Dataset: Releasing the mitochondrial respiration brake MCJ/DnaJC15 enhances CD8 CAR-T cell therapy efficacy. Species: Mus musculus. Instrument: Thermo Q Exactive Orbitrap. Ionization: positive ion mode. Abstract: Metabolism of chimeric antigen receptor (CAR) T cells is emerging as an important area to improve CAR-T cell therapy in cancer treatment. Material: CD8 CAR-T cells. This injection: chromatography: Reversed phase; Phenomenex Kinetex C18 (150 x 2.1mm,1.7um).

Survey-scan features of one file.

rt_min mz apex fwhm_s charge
0.02 98.512 6.8e6 1 -
0.03 89.507 8.0e6 2 -
0.03 89.507 8.4e6 1 -
0.03 81.521 2.8e6 1 -
0.04 89.507 8.3e6 1 -
0.04 98.512 8.0e6 2 -
0.05 89.507 7.9e6 2 -
0.08 90.526 3.2e6 2 -
0.08 81.521 2.8e6 4 -
0.09 89.507 6.5e6 1 -
0.10 89.507 6.3e6 2 -
0.11 90.526 3.4e6 3 -
0.12 81.521 2.6e6 1 -
0.14 81.521 2.7e6 1 -
0.14 182.985 1.7e6 4 -
0.15 89.507 6.1e6 3 -
0.16 90.526 3.2e6 1 -
0.17 89.507 6.0e6 2 -
0.17 90.526 3.4e6 2 -
0.17 110.020 2.1e6 2 -
0.18 81.521 2.9e6 1 -
0.19 89.507 5.8e6 1 -
0.20 81.521 2.7e6 2 -
0.23 110.020 2.0e6 4 -
0.24 89.507 5.6e6 1 -
0.24 90.526 3.0e6 2 -
0.25 89.507 5.9e6 3 -
0.25 81.521 2.9e6 2 -
0.25 90.526 3.4e6 2 -
0.26 81.521 2.5e6 2 -
0.27 110.020 2.0e6 5 -
0.27 182.985 1.7e6 6 -
0.27 99.512 1.5e6 6 -
0.28 98.512 5.4e6 1 -
0.29 89.507 5.5e6 1 -
0.29 98.512 5.4e6 1 -
0.29 182.985 1.6e6 8 -
0.31 89.507 5.6e6 3 -
0.32 90.526 3.2e6 4 -
0.35 98.512 5.2e6 2 -
0.35 89.507 5.3e6 3 -
0.35 90.526 3.3e6 1 -
0.36 81.521 2.8e6 3 -
0.37 98.512 5.3e6 3 -
0.38 90.526 3.2e6 1 -
0.39 89.507 5.3e6 1 -
0.39 98.512 5.0e6 1 -
0.40 89.507 5.3e6 2 -
0.41 90.526 3.4e6 6 -
0.42 158.003 4.5e6 11 -
0.42 158.961 3.0e6 29 1
0.42 141.959 1.7e6 11 -
0.42 145.035 1.6e6 22 -
0.43 90.526 3.3e6 2 -
0.43 182.985 1.5e6 1 -
0.44 89.507 5.2e6 2 -
0.44 81.521 2.7e6 2 -
0.45 182.985 1.5e6 2 -
0.46 90.526 3.3e6 2 -
0.48 89.507 5.2e6 1 -
0.50 89.507 5.0e6 2 -
0.50 81.521 2.7e6 4 -
0.50 110.020 1.8e6 4 -
0.53 90.526 3.2e6 2 -
0.53 89.507 5.4e6 2 -
0.53 98.512 5.3e6 10 -
0.53 90.526 3.3e6 3 -
0.53 141.959 1.6e6 5 -
0.54 182.985 1.4e6 4 -
0.54 337.602 1.4e6 2 -
0.54 343.605 1.3e6 2 -
0.54 130.008 9.5e6 1 -
0.55 207.985 2.0e6 2 -
0.55 198.001 1.3e6 2 -
0.55 199.029 1.3e7 1 -
0.55 102.013 1.1e7 1 -
0.55 131.011 1.9e6 1 -
0.56 143.040 1.0e8 1 1
0.56 176.013 5.6e7 1 -
0.56 222.961 5.0e7 1 -
0.56 120.024 3.8e7 1 -
0.56 250.956 3.0e7 1 -
0.56 194.966 1.3e7 1 -
0.56 171.034 6.7e6 1 -
0.57 116.976 9.3e6 2 -
0.57 158.008 5.7e6 4 -
0.57 245.977 1.3e6 4 -
0.57 328.958 1.3e6 4 -
0.57 157.994 1.3e6 4 -
0.58 391.428 2.7e6 4 -
0.58 550.900 1.9e6 4 -
0.58 215.479 1.6e6 4 -
0.58 279.980 1.6e6 4 -
0.58 375.435 1.6e6 4 -
0.58 172.018 2.9e7 2 -
0.58 194.966 2.5e7 2 -
0.58 171.034 1.4e7 2 -
0.58 175.018 1.1e7 2 1
0.58 240.985 7.5e6 4 -
0.58 282.469 5.2e6 4 -
